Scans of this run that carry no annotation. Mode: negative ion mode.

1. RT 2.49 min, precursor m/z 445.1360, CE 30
Peak	mass	int
1	123.2499	17
2	135.0467	19
3	161.0251	100

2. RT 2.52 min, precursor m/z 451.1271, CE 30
Peak	mass	int
1	289.0734	100

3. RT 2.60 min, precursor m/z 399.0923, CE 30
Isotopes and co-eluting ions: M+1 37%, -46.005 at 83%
Peak	mass	int
1	135.0463	100

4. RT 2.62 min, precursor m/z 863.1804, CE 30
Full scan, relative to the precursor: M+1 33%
Peak	mass	int
1	411.0717	100
2	451.1045	48
3	801.4760	26

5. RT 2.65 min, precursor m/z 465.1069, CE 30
Peak	mass	int
1	125.0233	100

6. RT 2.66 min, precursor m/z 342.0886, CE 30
Peak	mass	int
1	147.2792	29
2	162.0267	100

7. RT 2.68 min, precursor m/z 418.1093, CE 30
Peak	mass	int
1	153.0163	100

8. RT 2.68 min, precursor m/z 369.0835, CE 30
Peak	mass	int
1	207.0506	100

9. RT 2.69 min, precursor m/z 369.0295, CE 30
Peak	mass	int
1	207.0515	100

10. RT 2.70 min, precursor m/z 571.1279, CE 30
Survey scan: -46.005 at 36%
Peak	mass	int
1	179.0359	36
2	201.0199	69
3	251.0589	100

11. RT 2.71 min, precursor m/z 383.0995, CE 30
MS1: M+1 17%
Peak	mass	int
1	161.0244	100

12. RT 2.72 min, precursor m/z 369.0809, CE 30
Peak	mass	int
1	189.0381	15
2	207.0512	100

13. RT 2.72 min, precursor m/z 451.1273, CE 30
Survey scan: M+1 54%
Peak	mass	int
1	289.0711	100

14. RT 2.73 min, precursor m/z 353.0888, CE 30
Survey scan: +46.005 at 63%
Peak	mass	int
1	191.0554	100

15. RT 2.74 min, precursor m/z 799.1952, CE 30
Peak	mass	int
1	637.1391	100

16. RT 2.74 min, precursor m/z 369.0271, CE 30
Peak	mass	int
1	207.0515	100
2	229.9941	13

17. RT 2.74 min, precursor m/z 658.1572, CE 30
Peak	mass	int
1	191.0579	100
2	192.9970	23

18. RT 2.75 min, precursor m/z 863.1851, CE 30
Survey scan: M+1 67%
Peak	mass	int
1	451.1072	100

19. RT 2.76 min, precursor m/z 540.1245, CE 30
Peak	mass	int
1	384.0990	100

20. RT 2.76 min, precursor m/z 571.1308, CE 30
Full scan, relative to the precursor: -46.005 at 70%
Peak	mass	int
1	243.0250	28
2	383.0991	100

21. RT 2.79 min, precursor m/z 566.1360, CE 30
Peak	mass	int
1	281.0658	59
2	383.0993	100

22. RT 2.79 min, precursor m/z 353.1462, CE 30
Peak	mass	int
1	135.0446	36
2	191.0555	100

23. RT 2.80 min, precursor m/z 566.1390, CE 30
Peak	mass	int
1	270.4240	13
2	281.0648	29
3	383.1016	100

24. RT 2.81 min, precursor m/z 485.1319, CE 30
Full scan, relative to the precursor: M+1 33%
Peak	mass	int
1	251.0552	100

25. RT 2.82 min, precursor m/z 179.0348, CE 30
Peak	mass	int
1	134.0376	100

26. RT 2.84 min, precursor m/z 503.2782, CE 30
Peak	mass	int
1	133.0285	5
2	135.0452	7
3	161.0243	96
4	161.0971	4
5	177.0545	3
6	179.0350	32
7	221.0458	13
8	251.0564	15
9	281.0666	24
10	323.0787	2
11	341.0862	6
12	383.0989	100
13	383.2350	2
14	383.6543	2

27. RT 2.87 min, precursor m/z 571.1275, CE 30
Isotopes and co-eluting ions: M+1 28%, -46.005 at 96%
Peak	mass	int
1	201.0147	39
2	243.0258	28
3	251.0557	99
4	383.1000	81
5	405.0792	100

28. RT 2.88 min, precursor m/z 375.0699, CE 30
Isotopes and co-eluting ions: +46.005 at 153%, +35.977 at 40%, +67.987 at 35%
Peak	mass	int
1	133.0282	100

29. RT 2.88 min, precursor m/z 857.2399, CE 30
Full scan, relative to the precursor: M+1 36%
Peak	mass	int
1	173.0473	8
2	191.0565	47
3	281.0626	6
4	341.0880	15
5	353.0866	47
6	383.0990	100
7	485.1320	14
8	503.1418	13

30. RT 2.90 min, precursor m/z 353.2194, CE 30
Peak	mass	int
1	127.0397	4
2	135.0447	7
3	173.0448	4
4	179.0346	3
5	191.0560	100

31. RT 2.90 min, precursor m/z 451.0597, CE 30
Peak	mass	int
1	161.0225	25
2	191.0551	100

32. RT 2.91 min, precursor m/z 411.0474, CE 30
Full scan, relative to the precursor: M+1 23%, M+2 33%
Peak	mass	int
1	173.0422	19
2	179.0353	38
3	191.0570	92
4	201.0157	100
5	203.0310	42
6	375.0691	97

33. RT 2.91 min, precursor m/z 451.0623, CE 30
Peak	mass	int
1	191.0560	100

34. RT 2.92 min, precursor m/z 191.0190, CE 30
Peak	mass	int
1	109.0291	100

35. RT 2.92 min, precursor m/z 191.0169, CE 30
Peak	mass	int
1	109.0291	100

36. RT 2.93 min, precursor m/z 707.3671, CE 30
Peak	mass	int
1	173.0452	9
2	179.0343	7
3	191.0559	100
4	191.1367	3
5	353.0884	30

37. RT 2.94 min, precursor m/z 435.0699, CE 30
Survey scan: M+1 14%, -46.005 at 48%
Peak	mass	int
1	191.0557	100

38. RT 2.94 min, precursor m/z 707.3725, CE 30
Peak	mass	int
1	173.0448	8
2	179.0349	7
3	191.0560	100
4	191.1389	3
5	353.0879	31

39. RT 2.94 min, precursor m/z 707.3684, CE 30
Peak	mass	int
1	173.0454	10
2	179.0347	6
3	191.0560	100
4	191.1402	2
5	191.1486	2
6	353.0882	33

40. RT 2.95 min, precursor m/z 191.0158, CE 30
Peak	mass	int
1	108.0214	100
2	109.0288	85
3	127.0418	62

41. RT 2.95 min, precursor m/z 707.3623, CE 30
Peak	mass	int
1	173.0452	11
2	179.0347	7
3	191.0559	100
4	191.1521	2
5	353.0883	32

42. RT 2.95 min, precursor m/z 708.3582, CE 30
Peak	mass	int
1	173.0452	11
2	174.0494	4
3	179.0349	7
4	180.0382	4
5	191.0560	100
6	191.1356	2
7	192.0593	30
8	353.0878	23
9	354.0916	20

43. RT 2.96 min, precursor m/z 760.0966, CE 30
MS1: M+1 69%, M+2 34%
Peak	mass	int
1	346.0091	16
2	389.2642	11
3	407.0067	74
4	408.0158	54
5	425.0205	33
6	553.0680	37
7	570.0506	8
8	598.0627	100
9	760.0960	59

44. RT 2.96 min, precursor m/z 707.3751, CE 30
Peak	mass	int
1	173.0452	12
2	179.0347	9
3	191.0559	100
4	191.1525	2
5	353.0880	34

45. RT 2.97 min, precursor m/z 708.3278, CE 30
Peak	mass	int
1	173.0451	11
2	174.0485	3
3	179.0351	9
4	180.0382	3
5	191.0558	100
6	191.1374	3
7	191.1468	2
8	192.0592	29
9	353.0880	23
10	354.0914	24

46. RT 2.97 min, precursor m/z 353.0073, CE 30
Peak	mass	int
1	127.0397	4
2	135.0447	10
3	161.0241	2
4	173.0453	7
5	179.0349	3
6	191.0560	100

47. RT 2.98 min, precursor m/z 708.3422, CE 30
Peak	mass	int
1	173.0453	12
2	174.0488	3
3	179.0352	8
4	180.0385	3
5	191.0560	100
6	191.1389	3
7	192.0595	31
8	353.0884	26
9	354.0915	26

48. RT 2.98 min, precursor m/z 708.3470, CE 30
Peak	mass	int
1	173.0450	10
2	174.0495	3
3	179.0348	9
4	180.0387	4
5	191.0560	100
6	191.1373	3
7	192.0594	27
8	353.0882	24
9	354.0911	24

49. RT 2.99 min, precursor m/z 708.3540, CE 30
Peak	mass	int
1	135.0454	2
2	173.0453	12
3	174.0491	4
4	179.0345	8
5	180.0385	3
6	191.0560	100
7	192.0594	28
8	353.0885	23
9	354.0914	23

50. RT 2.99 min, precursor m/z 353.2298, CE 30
Peak	mass	int
1	127.0394	4
2	135.0447	11
3	173.0452	7
4	179.0349	3
5	191.0560	100

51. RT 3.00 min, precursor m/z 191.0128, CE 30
Peak	mass	int
1	108.0209	100
2	109.0290	100
3	127.0399	34

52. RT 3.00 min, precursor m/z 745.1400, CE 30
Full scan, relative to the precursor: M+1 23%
Peak	mass	int
1	191.0567	7
2	391.0439	100

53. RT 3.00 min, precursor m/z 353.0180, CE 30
Peak	mass	int
1	127.0397	4
2	135.0448	11
3	173.0452	7
4	179.0348	4
5	191.0559	100

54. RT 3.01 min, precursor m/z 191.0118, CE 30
Peak	mass	int
1	108.0209	72
2	109.0299	74
3	111.0092	45
4	111.0451	46
5	127.0394	100

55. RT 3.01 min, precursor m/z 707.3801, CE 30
Peak	mass	int
1	173.0454	13
2	179.0348	9
3	191.0560	100
4	353.0881	34

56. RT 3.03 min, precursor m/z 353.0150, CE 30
Peak	mass	int
1	127.0398	4
2	135.0449	11
3	161.0238	2
4	173.0455	7
5	179.0344	4
6	191.0560	100

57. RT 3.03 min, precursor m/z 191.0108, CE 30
Peak	mass	int
1	108.0214	33
2	109.0298	100
3	111.0458	30
4	127.0391	82

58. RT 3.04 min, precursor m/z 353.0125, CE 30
Peak	mass	int
1	127.0397	4
2	135.0447	10
3	173.0455	7
4	179.0346	4
5	191.0560	100

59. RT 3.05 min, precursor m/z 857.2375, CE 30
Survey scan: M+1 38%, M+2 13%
Peak	mass	int
1	173.0456	5
2	179.0342	3
3	191.0557	50
4	251.0576	3
5	281.0667	6
6	341.0888	37
7	353.0882	70
8	353.1947	2
9	383.0987	100
10	383.2229	2
11	425.1096	3
12	485.1315	15
13	503.1390	8

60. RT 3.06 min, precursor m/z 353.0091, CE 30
Peak	mass	int
1	127.0395	4
2	135.0447	10
3	161.0242	2
4	173.0453	7
5	179.0349	4
6	191.0560	100

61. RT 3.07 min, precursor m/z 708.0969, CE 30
Peak	mass	int
1	173.0453	12
2	174.0485	4
3	179.0347	8
4	180.0383	3
5	191.0559	100
6	191.1522	2
7	192.0596	28
8	353.0882	25
9	354.0920	24

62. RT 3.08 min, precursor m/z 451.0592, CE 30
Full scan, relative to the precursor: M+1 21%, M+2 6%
Peak	mass	int
1	173.0453	5
2	179.0365	5
3	191.0561	100
4	191.3928	3

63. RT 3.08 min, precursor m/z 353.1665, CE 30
Peak	mass	int
1	127.0397	4
2	135.0447	11
3	161.0242	2
4	173.0453	7
5	179.0346	4
6	191.0560	100

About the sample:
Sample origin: Ipomoea batatas
Acquired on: Shimadzu LCMS-9030
Sample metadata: strain: Bellevue; extract: 80% methanol; material: leaves; method: reversed-phase C18, negative mode, Shimadzu LCMS-9030 qTOF; sample source: leaves Biological Replication
Title: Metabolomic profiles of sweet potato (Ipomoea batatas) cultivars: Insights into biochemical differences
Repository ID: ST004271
